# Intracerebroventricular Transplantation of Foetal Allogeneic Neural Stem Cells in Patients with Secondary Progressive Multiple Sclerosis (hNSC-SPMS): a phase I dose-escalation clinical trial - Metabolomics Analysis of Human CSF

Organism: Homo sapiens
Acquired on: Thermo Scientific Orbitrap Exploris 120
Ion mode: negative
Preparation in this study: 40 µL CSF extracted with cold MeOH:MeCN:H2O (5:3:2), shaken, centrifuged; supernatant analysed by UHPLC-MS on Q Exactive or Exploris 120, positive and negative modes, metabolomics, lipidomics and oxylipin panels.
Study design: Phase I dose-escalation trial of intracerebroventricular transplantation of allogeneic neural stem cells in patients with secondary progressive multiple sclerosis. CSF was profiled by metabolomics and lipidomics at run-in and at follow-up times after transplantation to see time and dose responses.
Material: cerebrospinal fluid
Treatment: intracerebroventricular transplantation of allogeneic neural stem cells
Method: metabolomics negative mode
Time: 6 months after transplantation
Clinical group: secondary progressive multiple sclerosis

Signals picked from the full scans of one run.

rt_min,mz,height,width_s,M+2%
1.75,109.0408,7.9e4,21,-
1.75,97.0408,7.6e4,9,-
1.76,202.9874,7.3e5,11,-
1.76,241.0830,1.1e5,1,-
1.76,276.0006,1.4e5,1,-
1.76,247.1188,1.4e5,1,-
1.76,335.9748,7.8e4,33,-
1.76,310.1157,7.4e4,1,-
1.77,211.0837,1.3e5,1,-
1.77,238.9688,1.0e5,45,-
1.77,359.0147,9.3e4,14,-
1.77,188.9718,1.5e5,12,-
1.77,317.9768,1.3e5,12,-
1.77,316.9790,9.2e4,18,-
1.77,176.9501,6.6e4,23,-
1.78,202.9874,7.7e5,3,-
1.78,212.0023,4.4e5,1,-
1.78,126.9051,1.7e5,16,-
1.78,151.0432,1.6e5,2,-
1.78,175.0976,1.4e5,1,-
1.78,271.0700,1.3e5,1,-
1.78,345.0942,1.1e5,1,-
1.78,85.0295,1.8e5,1,-
1.78,224.0618,3.3e5,1,-
1.78,221.9580,3.0e5,30,-
1.78,261.1344,2.9e5,1,-
1.78,158.9391,1.3e5,14,-
1.78,100.9337,8.1e4,4,-
1.79,236.9713,7.3e5,46,-
1.79,157.0871,4.6e5,2,-
1.79,171.1027,3.7e5,2,-
1.79,238.0775,2.4e5,1,-
1.79,541.2657,2.3e5,1,-
1.79,180.0545,2.2e5,1,-
1.79,261.0605,1.7e5,1,-
1.79,174.9547,1.7e5,29,-
1.79,165.8374,1.1e5,2,-
1.79,163.8404,1.1e5,2,-
1.79,151.0401,9.9e4,1,-
1.79,225.0696,9.9e4,1,-
1.79,143.0714,9.5e4,16,-
1.79,177.9682,3.5e5,43,-
1.79,220.9602,2.2e5,33,-
1.79,207.0121,2.0e5,1,-
1.79,171.0483,1.4e5,1,-
1.79,360.2391,8.7e4,1,-
1.80,227.0413,3.2e5,1,-
1.80,178.0669,2.7e5,1,-
1.80,213.0256,2.7e5,1,-
1.80,149.0096,2.6e5,1,-
1.80,168.0198,2.1e5,1,-
1.80,169.0170,1.4e5,1,-
1.80,539.2499,1.0e5,1,-
1.80,222.9557,8.7e4,17,-
1.80,191.0563,8.3e4,2,-
1.80,176.9703,8.3e4,12,-
1.80,168.9894,9.6e5,1,-
1.80,212.9792,4.9e5,1,-
1.80,159.1027,4.2e5,1,-
1.80,215.1289,2.9e5,1,-
1.80,107.0377,2.8e5,1,-
1.80,287.1501,1.5e5,1,-
1.80,165.0557,1.4e5,1,-
1.80,169.0870,1.4e5,2,-
1.80,183.0047,1.1e5,1,-
1.80,213.0154,7.7e4,1,-
1.81,221.0819,1.3e6,1,-
1.81,183.1027,4.0e5,1,-
1.81,185.0748,3.5e5,1,-
1.81,275.1500,8.1e4,1,-
1.81,214.1449,5.0e5,1,-
1.81,192.0826,2.5e5,1,-
1.81,255.1240,8.5e4,3,-
1.81,162.0197,7.7e4,2,-
1.82,417.2131,1.7e5,1,-
1.82,205.0721,1.5e5,2,-
1.82,257.1395,1.3e5,2,-
1.82,239.1288,1.2e5,2,-
1.82,213.1133,8.4e4,3,-
1.82,241.0728,5.9e5,1,-
1.82,148.0404,5.8e5,1,-
1.82,301.1657,3.9e5,1,-
1.82,245.1394,2.6e5,1,-
1.82,234.0643,1.1e5,1,-
1.82,269.1397,1.0e5,4,-
1.82,283.1552,8.4e4,4,-
1.82,193.0902,6.8e4,3,-
1.83,225.0076,1.2e6,1,-
1.83,253.1445,7.1e5,1,-
1.83,229.1445,4.7e5,1,-
1.83,278.9949,3.5e5,1,-
1.83,149.0608,3.1e5,1,-
1.83,173.1183,2.9e5,3,-
1.83,359.1711,1.8e5,1,-
1.83,289.1658,1.1e5,1,-
1.83,299.1864,7.5e4,1,-
1.83,431.2287,7.6e5,1,-
1.83,249.0779,4.8e5,1,-
1.83,497.1674,4.6e5,1,-
1.83,225.1133,2.0e5,1,-
1.83,371.1899,1.7e5,1,-
1.83,519.1493,1.6e5,1,-
1.83,235.1008,8.2e4,3,-
1.83,228.1605,9.1e5,1,-
1.83,255.0878,5.5e5,1,-
1.83,180.0561,3.3e5,1,-
1.83,115.0765,3.3e5,3,-
1.83,162.0456,3.2e5,1,-
1.83,241.1445,2.0e5,2,-
1.83,163.0252,1.8e5,1,-
1.83,303.1449,1.3e5,2,-
1.83,207.0513,1.0e5,2,-
1.83,215.0330,9.9e4,1,-
1.83,197.1183,9.5e4,5,-
1.83,207.1027,8.7e4,2,-
1.84,115.0401,1.4e5,42,-
1.84,185.0819,1.3e5,3,-
1.84,301.0056,8.0e4,1,-
1.84,321.0683,1.2e5,4,-
1.84,209.0820,1.1e5,2,-
1.84,93.0014,1.1e5,3,-
1.84,113.0245,8.7e4,57,-
1.84,219.0878,8.0e4,2,-
1.85,213.0256,1.2e6,1,-
1.85,167.0201,9.1e5,1,-
1.85,285.1344,8.1e5,2,-
1.85,228.0408,3.5e5,1,-
1.85,229.0380,2.3e5,1,-
1.85,175.0796,1.8e5,3,-
1.85,157.0691,1.3e5,3,-
1.85,369.1740,1.3e5,1,-
1.85,94.9806,1.2e5,2,-
1.85,124.0404,7.4e4,16,-
1.85,373.1868,7.4e4,2,-
1.85,243.1601,1.4e6,1,-
1.85,162.0561,1.0e6,1,-
1.85,103.0401,3.6e5,28,-
1.85,225.1245,2.0e5,1,-
1.85,91.0221,1.8e5,7,-
1.85,237.0441,1.3e5,2,-
1.85,211.0612,1.3e5,1,-
1.85,363.0604,7.5e4,4,-
1.85,331.1400,6.4e4,5,-
1.86,300.0435,2.7e5,4,-
1.86,249.1529,2.1e5,1,-
1.86,318.0115,1.6e5,1,-
1.86,377.0761,1.1e5,2,-
1.86,211.1339,1.0e5,4,-
1.86,194.0822,8.7e4,1,-
1.86,355.0287,8.2e4,5,-
1.86,255.1602,8.1e4,6,-
1.86,163.0765,7.6e4,2,-
1.86,231.0876,7.6e4,1,-
1.86,177.0953,7.3e4,3,-
1.86,223.1341,6.4e4,2,-
1.86,287.0800,3.8e5,6,-
1.86,321.0808,2.3e5,6,-
1.86,201.1132,2.0e5,1,-
1.86,263.0597,1.3e5,2,-
1.86,267.1602,1.1e5,2,-
1.86,356.0163,9.6e4,6,-
1.86,367.0317,7.6e4,4,-
1.86,573.2915,7.5e4,2,-
1.86,325.1481,6.8e4,1,-
1.87,185.1183,8.9e5,1,-
1.87,175.0616,6.2e5,1,-
1.87,286.0867,4.6e5,6,-
1.87,301.1025,1.9e5,6,-
1.87,297.1344,1.6e5,2,-
1.87,241.1080,1.2e5,2,-
1.87,222.0666,1.2e5,4,-
1.87,445.1381,8.1e4,5,-
1.87,223.1007,8.1e4,5,-
1.87,233.1034,7.6e4,1,-
1.87,209.0043,7.6e4,5,-
1.87,251.1288,6.3e4,2,-
1.87,377.0217,1.7e5,4,-
1.87,357.1554,1.0e5,2,-
1.87,291.1450,9.6e4,2,-
1.87,117.0194,7.5e4,55,-
1.87,245.0931,7.4e4,1,-
1.87,317.1606,7.0e4,4,-
1.87,207.0510,6.8e4,2,-
1.87,276.0538,4.0e5,6,-
1.87,149.0096,3.7e5,1,-
1.87,201.1496,3.4e5,2,-
1.87,302.0733,3.0e5,6,-
1.87,121.0295,2.9e5,5,-
1.87,278.0507,1.6e5,5,-
1.87,381.0474,9.6e4,4,-
1.87,257.1758,8.4e4,6,-
1.87,82.9542,7.2e4,8,-
1.87,283.1188,7.0e4,2,-
1.87,329.1094,7.0e4,6,-
1.88,300.0982,7.4e5,6,-
1.88,353.0316,2.1e5,4,-
1.88,194.9058,2.0e5,7,-
1.88,287.0868,1.1e5,6,-
1.88,355.0185,1.0e5,5,-
1.88,343.1249,6.9e4,3,-
1.88,221.0671,9.1e5,6,-
1.88,482.2611,1.7e5,1,-
1.88,310.1635,1.6e5,1,-
1.88,324.1792,1.2e5,1,-
1.88,403.2336,9.0e4,1,-
1.88,339.1635,7.7e4,1,-
1.88,264.1580,7.5e4,1,-
1.88,112.9880,7.2e4,2,-
1.88,301.1293,7.1e4,6,-
1.89,307.1039,1.3e6,1,7
1.89,129.0921,7.6e5,1,-
1.89,225.0076,6.9e5,1,-
1.89,443.1415,5.5e5,6,-
1.89,262.0979,3.6e5,1,-
1.89,281.0882,1.5e5,6,-
1.89,278.0549,1.2e5,5,-
1.89,141.0921,9.8e4,2,-
1.89,237.1167,8.9e4,1,-
1.89,327.1635,8.1e4,2,-
1.89,227.0044,7.4e4,1,-
1.89,286.0826,5.1e5,6,-
1.89,297.0751,4.6e5,1,-
1.89,339.0028,4.0e5,6,-
1.89,136.8631,1.4e5,3,-
1.89,338.0603,1.1e5,7,-
1.89,101.0608,9.8e4,71,-
1.89,357.0138,8.3e4,6,-
1.89,127.0401,8.0e4,2,-
1.89,263.1288,6.6e4,2,-
1.90,146.0248,1.3e6,1,-
1.90,117.9287,6.6e5,7,-
1.90,135.0452,3.3e5,3,-
1.90,253.1445,3.2e5,2,-
1.90,267.0725,2.0e5,6,-
1.90,320.1902,1.9e5,1,-
1.90,587.3074,1.2e5,1,-
1.90,209.1547,9.1e4,1,-
1.90,233.0461,8.2e4,3,-
1.90,387.2024,6.6e4,3,-
1.90,171.0275,6.6e4,5,-
1.90,581.1405,6.3e4,2,-
1.90,187.0098,1.8e5,3,-
1.90,102.9568,1.6e5,9,-
1.90,522.1375,1.1e5,17,-
1.91,151.0401,1.4e6,1,-
1.91,207.1058,9.3e5,4,-
1.91,243.1601,3.0e5,2,-
1.91,199.1340,2.5e5,6,-
1.91,136.0166,1.8e5,1,-
1.91,94.9251,9.7e4,8,-
1.92,267.1239,1.3e5,1,-
1.92,283.1374,1.2e5,1,-
1.92,92.9280,1.1e5,8,-
1.92,305.1606,9.4e4,4,-
1.92,112.9856,1.2e6,9,-
1.92,182.9886,1.0e6,1,-
1.92,301.0057,7.7e5,2,-
1.92,301.0601,6.1e5,1,-
1.92,373.0451,2.3e5,1,-
1.92,73.0295,1.1e5,74,-
1.92,641.0905,6.8e4,6,-
1.92,80.9169,4.4e5,14,-
1.92,278.0152,3.0e5,2,-
1.92,288.0437,2.5e5,2,-
1.92,375.0245,1.6e5,2,-
1.92,116.9725,1.4e5,9,-
1.92,403.3065,1.3e5,7,-
1.92,142.9752,1.2e5,2,-
1.92,298.0467,8.2e4,2,-
1.92,459.2598,7.7e4,2,-
1.93,150.0091,1.3e6,1,-
1.93,359.0655,4.5e5,8,-
1.93,91.0220,4.1e5,4,-
1.93,309.1380,3.7e5,1,-
1.93,169.0345,3.1e5,1,-
1.93,315.0755,3.0e5,2,-
1.93,329.1969,2.6e5,3,-
1.93,235.1191,2.5e5,1,-
1.93,317.0370,1.9e5,2,-
1.93,146.9660,1.9e5,7,-
1.93,295.0859,1.4e5,10,-
1.93,167.0201,1.4e5,3,-
1.93,508.1214,1.4e5,1,-
1.93,159.9392,1.2e5,2,-
1.93,135.0425,1.0e5,4,-
1.93,355.1948,8.4e4,4,-
1.93,195.1027,8.0e4,5,-
1.93,131.0350,7.7e4,22,-
1.93,181.0870,7.5e4,7,-
1.93,313.1293,7.1e4,4,-
1.93,117.0557,6.5e4,12,-
1.93,212.0459,7.2e5,1,-
1.93,461.1161,6.0e5,20,-
1.93,353.0136,5.3e5,2,38
1.93,114.9341,3.2e5,18,-
1.93,74.9908,3.0e5,1,-
1.93,136.8632,2.7e5,2,-
1.93,507.1216,2.6e5,7,-
1.93,345.0498,2.2e5,9,-
1.93,193.0870,1.8e5,2,-
1.93,118.9269,1.7e5,13,-
1.93,228.9905,1.3e5,2,-
1.93,380.0325,1.3e5,2,-
1.93,93.0013,1.3e5,2,-
1.93,150.9889,1.1e5,1,-
1.93,302.0228,1.1e5,2,-
1.93,171.1391,1.0e5,11,-
1.93,261.9846,9.9e4,3,-
1.93,65.0145,9.4e4,2,-
1.93,805.1956,9.0e4,11,-
1.93,187.0976,8.2e4,9,-
1.93,365.0880,7.5e4,2,-
1.93,219.0877,6.6e4,2,-
1.94,262.0978,6.7e5,1,-
1.94,307.1586,5.3e5,1,-
1.94,237.0620,5.0e5,1,-
1.94,166.9937,2.4e5,3,-
1.94,177.0407,2.1e5,2,-
1.94,313.1145,2.1e5,9,-
1.94,156.9909,1.7e5,16,-
1.94,273.0751,1.3e5,4,-
1.94,208.1092,1.2e5,12,-
1.94,119.9470,1.1e5,12,-
1.94,147.9589,1.1e5,77,-
1.94,335.0212,1.0e5,7,-
1.94,99.0452,9.7e4,2,-
1.94,445.0847,9.7e4,15,-
1.94,208.1055,9.5e4,9,-
1.94,201.9061,9.3e4,7,-
1.94,122.0248,8.6e4,3,-
1.94,358.9934,7.9e4,4,-
1.94,227.0413,3.6e5,1,-
1.94,169.0870,1.6e5,2,-
1.94,375.1661,1.6e5,2,-
1.94,280.0121,1.4e5,2,-
1.94,315.1449,1.1e5,4,-
1.94,155.0714,9.6e4,8,-
1.94,271.1551,9.5e4,3,-
1.95,305.0315,1.3e6,1,-
1.95,300.0256,9.3e5,2,-
1.95,226.0071,7.1e5,1,-
1.95,291.0158,7.0e5,1,-
1.95,181.0358,5.1e5,1,-
1.95,601.3229,4.0e5,1,-
1.95,144.0455,3.6e5,2,-
1.95,227.0219,3.4e5,1,-
1.95,347.1509,2.6e5,1,-
1.95,227.0044,2.5e5,2,-
1.95,269.0338,1.8e5,1,-
1.95,74.9900,1.6e5,2,-
1.95,238.1018,1.0e5,9,-
1.95,89.0244,7.2e5,13,-
1.95,138.0197,1.7e5,2,-
1.96,143.1078,7.1e5,1,-
1.96,168.0302,3.8e5,1,-
1.96,167.8366,1.5e5,2,-
1.96,222.1248,1.4e6,11,5
1.96,237.0984,9.9e5,10,-
1.96,283.1039,3.5e5,11,-
1.96,253.0933,2.0e5,10,-
1.96,323.1686,1.4e5,2,-
1.96,238.0980,1.1e5,9,-
1.96,215.0328,7.9e4,5,-
1.96,222.1211,6.8e5,12,10
1.96,235.0647,1.9e5,1,-
1.96,162.1037,8.4e4,7,-
1.97,301.0601,1.0e6,1,-
1.97,421.2232,3.7e5,1,-
1.97,379.1561,3.0e5,1,-
1.97,226.9869,2.3e5,1,-
1.97,369.1272,2.1e5,1,-
1.97,407.2077,1.7e5,1,-
1.97,256.1919,9.5e4,1,-
1.97,411.0937,9.1e4,1,-
1.97,171.8316,9.0e4,4,-
1.97,451.0865,6.6e4,1,-
1.97,279.1636,1.3e6,1,-
1.97,299.0265,8.8e5,1,-
1.97,297.1196,4.4e5,9,-
1.97,393.1717,2.7e5,1,-
1.97,300.0256,1.7e5,1,-
1.97,212.1292,9.8e4,1,-
1.97,183.0123,6.5e4,2,-
1.98,161.1004,8.8e5,10,-
1.98,329.2334,1.7e5,2,-
1.98,314.7290,1.6e5,4,-
1.98,239.0953,7.4e4,4,-
1.98,207.1058,1.1e6,6,-
1.98,305.2156,8.4e5,1,-
1.98,223.1183,4.8e5,11,-
1.98,136.8632,3.6e5,5,-
1.98,253.0754,2.3e5,2,-
1.98,445.2962,1.2e5,1,-
1.98,223.0823,9.8e4,15,-
1.98,99.0065,8.9e4,5,-
1.99,366.2174,1.5e5,3,-
1.99,337.1845,1.2e5,2,-
1.99,238.8774,1.2e5,5,-
1.99,277.1806,9.0e4,2,-
1.99,156.0667,6.4e4,2,-
